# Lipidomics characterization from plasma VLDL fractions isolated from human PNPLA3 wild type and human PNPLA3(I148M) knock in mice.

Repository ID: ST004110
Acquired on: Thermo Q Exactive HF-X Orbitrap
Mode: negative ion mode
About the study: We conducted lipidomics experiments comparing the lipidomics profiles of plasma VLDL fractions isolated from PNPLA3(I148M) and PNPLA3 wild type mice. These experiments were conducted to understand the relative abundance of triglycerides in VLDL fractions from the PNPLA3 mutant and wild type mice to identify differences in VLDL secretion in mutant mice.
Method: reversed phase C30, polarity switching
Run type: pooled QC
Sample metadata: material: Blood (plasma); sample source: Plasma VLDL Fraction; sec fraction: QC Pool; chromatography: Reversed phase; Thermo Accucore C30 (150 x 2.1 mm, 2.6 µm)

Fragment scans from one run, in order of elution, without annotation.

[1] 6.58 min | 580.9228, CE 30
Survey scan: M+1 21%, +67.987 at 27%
477.6964 : 100 | 499.7878 : 97 | 472.6661 : 93 | 163.1837 : 86 | 102.1319 : 83 | 426.8097 : 83 | 402.8180 : 80 | 300.1826 : 79 | 347.1122 : 79 | 470.8129 : 77 | 95.1047 : 77 | 207.0474 : 76 | 456.0551 : 71

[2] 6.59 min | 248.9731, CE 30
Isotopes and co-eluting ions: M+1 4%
248.9731 : 100 | 249.0038 : 1 | 248.9012 : 1 | 248.9491 : 1 | 248.9433 : 1

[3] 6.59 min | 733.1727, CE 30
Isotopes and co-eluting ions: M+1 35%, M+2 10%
144.8819 : 100 | 151.0065 : 98 | 115.9198 : 97 | 222.0698 : 97 | 227.0077 : 95 | 149.0087 : 93 | 211.7974 : 92 | 77.0214 : 87 | 54.9053 : 86

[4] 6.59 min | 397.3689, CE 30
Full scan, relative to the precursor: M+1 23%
210.9198 : 100 | 59.0127 : 82 | 397.3687 : 70 | 210.9324 : 20 | 239.0357 : 12 | 88.0096 : 11 | 65.8865 : 10 | 248.3046 : 10

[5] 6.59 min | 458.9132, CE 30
369.1784 : 100 | 95.8629 : 97 | 209.9364 : 94 | 368.3225 : 91 | 50.0125 : 85 | 215.1440 : 84 | 352.6917 : 83 | 81.9334 : 83

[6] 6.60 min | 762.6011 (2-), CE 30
210.7171 : 100 | 302.6032 : 25 | 210.7073 : 14 | 1345.1058 : 11 | 263.7086 : 9 | 740.9798 : 9 | 926.3460 : 9 | 196.2474 : 9 | 142.1451 : 8 | 1499.2979 : 8 | 650.1179 : 8 | 302.5839 : 8 | 711.5173 : 8 | 1029.8452 : 8 | 361.1107 : 8 | 413.0904 : 8 | 160.8435 : 7 | 483.4168 : 7 | 372.9451 : 7 | 107.8352 : 7 | 138.8893 : 7 | 231.6168 : 7

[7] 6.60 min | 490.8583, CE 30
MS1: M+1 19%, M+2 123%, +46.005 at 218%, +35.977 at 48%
302.5965 : 100 | 133.9732 : 22 | 50.2124 : 22 | 268.5099 : 22 | 68.2321 : 21 | 408.1253 : 21 | 51.4262 : 19 | 50.0436 : 19

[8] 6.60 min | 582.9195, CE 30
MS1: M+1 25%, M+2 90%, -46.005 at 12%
158.9745 : 100 | 115.9198 : 97 | 417.9765 : 78 | 81.0257 : 75 | 537.4715 : 71 | 279.0152 : 66 | 76.8982 : 65 | 151.1915 : 65 | 64.9393 : 63 | 262.0877 : 63 | 99.9717 : 63 | 245.1953 : 61 | 252.3181 : 60 | 114.9940 : 57

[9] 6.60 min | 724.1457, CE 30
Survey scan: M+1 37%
648.7056 : 100 | 612.2531 : 96 | 189.8506 : 91 | 663.3242 : 90 | 462.0351 : 86 | 405.7672 : 86 | 386.2924 : 84 | 516.4398 : 82 | 298.3549 : 81 | 144.0144 : 79 | 457.7843 : 76 | 101.1150 : 75 | 54.9124 : 75 | 416.2151 : 72

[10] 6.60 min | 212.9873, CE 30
128.0092 : 100 | 168.9887 : 66 | 118.9233 : 21 | 112.9846 : 10 | 150.8523 : 5 | 89.1202 : 5

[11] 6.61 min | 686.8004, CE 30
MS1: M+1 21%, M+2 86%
115.9197 : 100 | 158.9748 : 56 | 162.0525 : 45 | 197.8673 : 44 | 291.1585 : 44 | 275.1943 : 44 | 575.5065 : 43 | 466.1698 : 43 | 335.7490 : 43 | 491.1891 : 40 | 71.9924 : 40 | 59.0683 : 35

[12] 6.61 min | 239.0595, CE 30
223.0280 : 100 | 91.0210 : 6

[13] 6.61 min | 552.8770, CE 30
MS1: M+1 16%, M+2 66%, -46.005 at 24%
213.1110 : 100 | 381.9747 : 86 | 308.1615 : 82 | 135.0751 : 81 | 63.0081 : 79

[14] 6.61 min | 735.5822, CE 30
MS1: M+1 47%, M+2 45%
439.1961 : 100 | 195.2273 : 85 | 458.0700 : 84 | 181.2328 : 84 | 51.9974 : 81

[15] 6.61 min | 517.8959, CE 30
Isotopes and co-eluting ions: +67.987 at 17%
61.9873 : 100 | 74.0799 : 32 | 114.0930 : 31 | 258.7376 : 30

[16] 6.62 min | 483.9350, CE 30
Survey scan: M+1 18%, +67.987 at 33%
210.2413 : 100 | 210.2541 : 66 | 61.9872 : 54 | 162.0927 : 17 | 67.0877 : 12 | 468.7405 : 12 | 187.1717 : 12 | 474.7718 : 12 | 207.7873 : 12 | 222.2715 : 12 | 432.4264 : 11 | 51.9308 : 11 | 171.7913 : 11

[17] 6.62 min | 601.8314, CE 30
61.9872 : 100 | 510.0206 : 39 | 335.0284 : 38 | 594.6551 : 38 | 261.3302 : 36 | 294.9727 : 35 | 184.8154 : 34 | 348.9976 : 33 | 236.9199 : 33 | 75.1005 : 32 | 324.3722 : 32 | 53.0561 : 31 | 168.9757 : 31 | 273.0452 : 31 | 54.9772 : 28

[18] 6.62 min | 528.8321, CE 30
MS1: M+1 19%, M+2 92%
77.0246 : 100 | 110.0834 : 95 | 223.8901 : 91 | 458.5280 : 90 | 70.9243 : 87 | 275.9525 : 82 | 81.0199 : 72

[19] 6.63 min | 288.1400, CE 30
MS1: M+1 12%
211.0632 : 100 | 245.0847 : 98 | 211.0761 : 93 | 211.0848 : 26 | 99.9247 : 22 | 120.9401 : 20 | 202.0301 : 19 | 177.0530 : 18 | 277.8844 : 18 | 77.9450 : 18 | 100.9321 : 17 | 230.0959 : 17 | 55.0615 : 16

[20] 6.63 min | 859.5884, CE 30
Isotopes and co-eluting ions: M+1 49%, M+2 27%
115.9197 : 100 | 100.9326 : 74 | 158.9749 : 59 | 185.2220 : 15 | 434.9965 : 15 | 201.1163 : 14 | 825.5949 : 12 | 165.0079 : 12 | 257.8772 : 12 | 167.8721 : 12 | 69.0908 : 12 | 99.9646 : 11

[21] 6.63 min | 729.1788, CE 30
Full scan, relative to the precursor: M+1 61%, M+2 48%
165.0401 : 100 | 91.0210 : 34 | 223.0280 : 32 | 210.8578 : 24 | 149.0086 : 17 | 210.8438 : 7 | 210.8676 : 4 | 239.0599 : 3 | 133.9533 : 3 | 203.7888 : 2 | 351.1117 : 2

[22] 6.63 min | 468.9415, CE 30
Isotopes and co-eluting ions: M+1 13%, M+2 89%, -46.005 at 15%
211.1802 : 100 | 211.1981 : 22 | 211.1719 : 17 | 171.9593 : 13 | 105.1345 : 13 | 306.7432 : 12 | 417.1130 : 11 | 432.9190 : 11 | 384.7552 : 11 | 104.9539 : 11 | 69.0032 : 10

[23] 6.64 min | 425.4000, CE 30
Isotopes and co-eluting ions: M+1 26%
59.0127 : 100 | 425.3991 : 84 | 395.3886 : 18 | 228.2795 : 17 | 276.8967 : 17 | 246.8132 : 17 | 172.8146 : 16 | 251.3167 : 16 | 198.0067 : 16 | 65.0035 : 14 | 112.0739 : 13 | 81.0626 : 13

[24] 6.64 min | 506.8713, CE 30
330.8131 : 100 | 413.9934 : 92 | 248.7471 : 83 | 143.1837 : 75 | 64.0283 : 74 | 124.9546 : 72 | 67.8810 : 69

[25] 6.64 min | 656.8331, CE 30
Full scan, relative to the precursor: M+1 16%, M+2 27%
115.9198 : 100 | 158.9751 : 83 | 100.9328 : 65 | 148.1391 : 64 | 522.1752 : 62 | 112.9848 : 61 | 64.0850 : 60 | 247.8343 : 60 | 145.1529 : 58 | 314.8336 : 56 | 367.2352 : 56 | 271.8623 : 54 | 420.2464 : 53

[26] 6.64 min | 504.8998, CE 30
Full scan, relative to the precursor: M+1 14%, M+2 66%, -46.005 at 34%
210.6503 : 100 | 302.6065 : 17 | 302.5887 : 14 | 210.6631 : 14 | 107.3453 : 10 | 287.1079 : 8 | 485.7016 : 8 | 67.2701 : 8 | 394.5325 : 8 | 80.5879 : 8 | 193.9968 : 7 | 175.2417 : 7 | 151.3640 : 7 | 58.7161 : 7

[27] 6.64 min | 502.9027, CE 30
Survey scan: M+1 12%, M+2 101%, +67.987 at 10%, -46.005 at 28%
154.0540 : 100 | 156.0951 : 96 | 253.0861 : 93 | 346.2570 : 93 | 116.1456 : 87 | 195.0182 : 86 | 243.7637 : 85

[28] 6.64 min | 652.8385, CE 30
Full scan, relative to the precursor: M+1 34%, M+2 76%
115.9197 : 100 | 158.9744 : 56 | 100.9325 : 49 | 574.5049 : 19 | 615.7751 : 16 | 426.2366 : 15 | 363.9339 : 14 | 101.0840 : 14 | 99.9639 : 14

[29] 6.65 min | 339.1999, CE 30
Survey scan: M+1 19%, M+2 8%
339.2000 : 100 | 162.0910 : 3 | 138.9658 : 3 | 77.9910 : 3 | 113.9544 : 3 | 215.1887 : 3 | 182.2026 : 3 | 116.8999 : 3

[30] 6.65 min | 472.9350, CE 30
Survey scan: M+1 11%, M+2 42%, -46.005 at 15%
212.7881 : 100 | 305.1179 : 16 | 70.0424 : 15 | 162.0941 : 15 | 289.1238 : 15 | 75.9227 : 15

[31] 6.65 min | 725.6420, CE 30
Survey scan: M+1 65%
210.8575 : 100 | 210.8700 : 42 | 606.4978 : 16 | 61.9745 : 15 | 104.8609 : 15 | 472.0440 : 14 | 492.4943 : 14 | 79.9466 : 14 | 341.2609 : 14 | 684.2192 : 14 | 360.4071 : 14 | 275.3388 : 13 | 562.2294 : 13

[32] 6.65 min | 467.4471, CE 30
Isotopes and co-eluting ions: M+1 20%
210.1972 : 100 | 467.4472 : 28 | 59.0127 : 25 | 210.1851 : 21 | 423.4194 : 11 | 210.1772 : 11 | 403.3324 : 9 | 95.0182 : 8 | 66.0288 : 7 | 98.0098 : 7 | 50.9356 : 7 | 66.9282 : 7 | 96.9211 : 7 | 94.8563 : 6 | 280.7849 : 6 | 144.9698 : 6 | 140.8614 : 6

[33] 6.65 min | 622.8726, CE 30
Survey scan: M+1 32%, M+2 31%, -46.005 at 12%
101.8835 : 100 | 542.5191 : 98 | 158.8278 : 93 | 195.1657 : 85 | 96.0549 : 83 | 387.2553 : 79

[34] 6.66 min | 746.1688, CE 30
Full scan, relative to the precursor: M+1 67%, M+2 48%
61.9873 : 100 | 210.5624 : 72 | 302.5989 : 18 | 118.2821 : 6 | 268.4062 : 6 | 81.6515 : 6 | 102.8388 : 6 | 54.8440 : 5 | 63.6322 : 5 | 128.2907 : 5 | 63.6973 : 5 | 309.9179 : 5

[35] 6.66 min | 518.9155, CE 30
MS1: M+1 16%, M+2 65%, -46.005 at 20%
321.0019 : 100 | 309.8626 : 98 | 196.0055 : 94 | 72.0122 : 93 | 61.9872 : 89 | 193.8356 : 88 | 453.4153 : 85 | 56.9819 : 79 | 71.9120 : 74

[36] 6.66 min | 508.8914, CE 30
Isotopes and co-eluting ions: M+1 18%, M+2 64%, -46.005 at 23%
162.0662 : 100 | 478.9885 : 90 | 63.9950 : 79 | 260.2961 : 79 | 194.7933 : 76 | 103.8989 : 75 | 240.8642 : 74 | 436.5253 : 74 | 56.0257 : 72 | 52.9757 : 71

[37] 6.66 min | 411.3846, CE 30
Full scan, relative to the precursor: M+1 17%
411.3849 : 100 | 59.0127 : 62 | 381.3741 : 27 | 187.8660 : 25 | 251.0466 : 21 | 105.0689 : 20 | 57.0645 : 18

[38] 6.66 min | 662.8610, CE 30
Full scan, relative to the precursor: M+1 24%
115.9198 : 100 | 100.9326 : 57 | 127.9974 : 51 | 408.4763 : 49 | 340.4027 : 47 | 202.0614 : 45 | 97.9592 : 39

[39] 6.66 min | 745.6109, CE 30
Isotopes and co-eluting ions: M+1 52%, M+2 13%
61.9872 : 100 | 699.6028 : 40 | 269.0411 : 22 | 712.3455 : 21 | 318.9142 : 20 | 261.0648 : 19 | 198.8585 : 17 | 123.0708 : 17 | 56.9283 : 16 | 251.2027 : 16 | 331.2470 : 16

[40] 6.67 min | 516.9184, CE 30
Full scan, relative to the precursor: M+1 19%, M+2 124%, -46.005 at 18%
350.2576 : 100 | 78.9654 : 90 | 419.7842 : 88 | 465.1349 : 84 | 185.1108 : 81 | 123.1134 : 78

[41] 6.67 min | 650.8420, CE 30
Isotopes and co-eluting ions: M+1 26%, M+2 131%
115.9194 : 100 | 158.9743 : 90 | 100.9325 : 69 | 210.2649 : 32 | 612.7449 : 23 | 133.9731 : 21 | 234.9123 : 21 | 112.1172 : 19 | 67.9600 : 18

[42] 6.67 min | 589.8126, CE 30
213.0502 : 100 | 61.9872 : 50 | 213.0617 : 23 | 478.7278 : 23 | 73.8985 : 16

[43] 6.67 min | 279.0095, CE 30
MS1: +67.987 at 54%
128.0091 : 100 | 232.9247 : 16 | 123.0802 : 7 | 240.8541 : 6 | 57.0045 : 6 | 218.2250 : 6 | 276.2137 : 6 | 191.0544 : 5 | 204.0717 : 5 | 213.8561 : 5 | 81.0548 : 5 | 258.7531 : 5

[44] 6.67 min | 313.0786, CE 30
91.0210 : 100 | 93.0002 : 8 | 219.8748 : 6 | 142.9865 : 6 | 246.9467 : 5 | 57.9656 : 5 | 303.8286 : 5

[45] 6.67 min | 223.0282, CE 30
223.0281 : 100 | 169.9319 : 2 | 161.1907 : 2 | 97.1245 : 2 | 162.1986 : 2

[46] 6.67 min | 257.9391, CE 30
257.9390 : 100 | 128.0090 : 4 | 242.2699 : 3 | 163.1489 : 3 | 94.0354 : 2 | 61.0586 : 2 | 175.1448 : 2 | 153.1824 : 2

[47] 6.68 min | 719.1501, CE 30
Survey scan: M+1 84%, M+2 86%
385.7574 : 100 | 590.1542 : 98 | 318.7968 : 95 | 655.7698 : 90 | 411.8495 : 88

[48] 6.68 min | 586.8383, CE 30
115.9193 : 100 | 535.0162 : 64 | 100.9326 : 61 | 400.6863 : 60 | 461.0828 : 59 | 162.0548 : 57 | 254.9084 : 54 | 89.0728 : 53 | 549.7531 : 51 | 118.1309 : 50 | 113.9342 : 48 | 65.0164 : 48 | 202.8854 : 48 | 61.0899 : 47

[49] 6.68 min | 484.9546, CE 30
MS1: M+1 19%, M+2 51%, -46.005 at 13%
210.7576 : 100 | 210.7705 : 95 | 114.9982 : 17 | 150.1639 : 17 | 118.0952 : 16 | 54.0414 : 16 | 257.8040 : 16

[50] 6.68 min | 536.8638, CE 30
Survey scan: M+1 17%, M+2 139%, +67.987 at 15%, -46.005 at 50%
61.9874 : 100 | 501.3807 : 98 | 263.7602 : 74 | 162.0687 : 74 | 200.8329 : 71 | 140.1531 : 64 | 352.0567 : 60 | 222.2159 : 60 | 143.9038 : 59 | 232.1629 : 56

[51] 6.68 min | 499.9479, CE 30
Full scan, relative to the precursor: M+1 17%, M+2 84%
61.9873 : 100 | 361.1956 : 20 | 95.0294 : 19 | 324.1812 : 19 | 462.3082 : 18 | 194.0821 : 18 | 422.3156 : 18 | 75.0103 : 18 | 201.0379 : 18 | 69.9962 : 17 | 269.2061 : 16

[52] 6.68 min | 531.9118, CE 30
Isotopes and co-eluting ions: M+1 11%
61.9872 : 100 | 233.0084 : 52 | 494.9899 : 47 | 292.9133 : 45 | 58.0341 : 43

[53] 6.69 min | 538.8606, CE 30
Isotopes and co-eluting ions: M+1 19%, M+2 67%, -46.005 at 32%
210.2554 : 100 | 210.2446 : 15 | 381.9261 : 8 | 100.0680 : 7 | 130.9989 : 6 | 205.2483 : 6

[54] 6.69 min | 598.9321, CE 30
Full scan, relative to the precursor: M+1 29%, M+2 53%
210.2626 : 100 | 115.9196 : 18 | 158.9745 : 17 | 210.2524 : 15 | 100.9324 : 14 | 569.9421 : 8 | 500.4263 : 7 | 246.7611 : 6 | 162.0688 : 6 | 172.8938 : 6 | 246.7426 : 5

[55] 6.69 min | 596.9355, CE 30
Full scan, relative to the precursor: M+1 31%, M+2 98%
115.9196 : 100 | 401.0513 : 67 | 307.2654 : 58 | 100.9325 : 58 | 263.3123 : 57 | 83.8697 : 52 | 89.0529 : 50

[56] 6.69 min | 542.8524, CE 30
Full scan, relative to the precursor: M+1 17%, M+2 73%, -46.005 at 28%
322.2650 : 100 | 80.9158 : 98 | 410.2494 : 92 | 265.7637 : 87

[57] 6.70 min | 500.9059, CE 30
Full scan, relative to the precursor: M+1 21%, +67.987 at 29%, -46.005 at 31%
214.7970 : 100 | 281.7300 : 28 | 334.1748 : 26 | 61.0862 : 26 | 107.9080 : 25 | 220.2479 : 25

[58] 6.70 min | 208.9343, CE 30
96.8763 : 100 | 64.0748 : 98 | 73.0131 : 92 | 95.9997 : 91

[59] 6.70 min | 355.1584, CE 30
116.9277 : 100 | 355.1583 : 95 | 99.9247 : 27 | 204.2507 : 25 | 348.0083 : 22 | 297.7282 : 22 | 84.9411 : 22 | 279.7950 : 21 | 63.9326 : 21 | 205.2622 : 19 | 60.9150 : 19 | 214.2269 : 19 | 102.0378 : 18 | 122.9693 : 18

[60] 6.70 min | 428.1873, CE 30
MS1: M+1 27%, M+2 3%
210.2076 : 100 | 99.9247 : 67 | 115.9198 : 44 | 383.1893 : 44 | 100.9326 : 34 | 210.1952 : 27 | 116.9274 : 22 | 144.9227 : 18 | 404.2723 : 9 | 338.2956 : 8 | 184.8986 : 7 | 280.2903 : 7 | 330.0846 : 7 | 82.0603 : 7 | 300.2918 : 7 | 72.0770 : 6

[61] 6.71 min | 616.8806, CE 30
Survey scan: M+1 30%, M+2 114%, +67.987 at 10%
115.9196 : 100 | 158.9744 : 92 | 100.9327 : 45 | 209.2409 : 44 | 395.1691 : 43 | 68.0805 : 43 | 550.3773 : 41 | 201.0320 : 36 | 190.8885 : 35

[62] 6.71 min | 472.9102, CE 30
378.2439 : 100 | 220.9419 : 98 | 397.2549 : 96 | 209.7768 : 95

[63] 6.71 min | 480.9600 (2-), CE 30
210.2897 : 100 | 302.5940 : 23 | 210.3005 : 17 | 409.3114 : 15 | 635.7297 : 8 | 141.9696 : 7 | 110.6395 : 7 | 191.3720 : 6 | 255.2349 : 6 | 344.8744 : 6 | 115.7561 : 6 | 78.8953 : 6 | 105.1465 : 6 | 117.6615 : 6
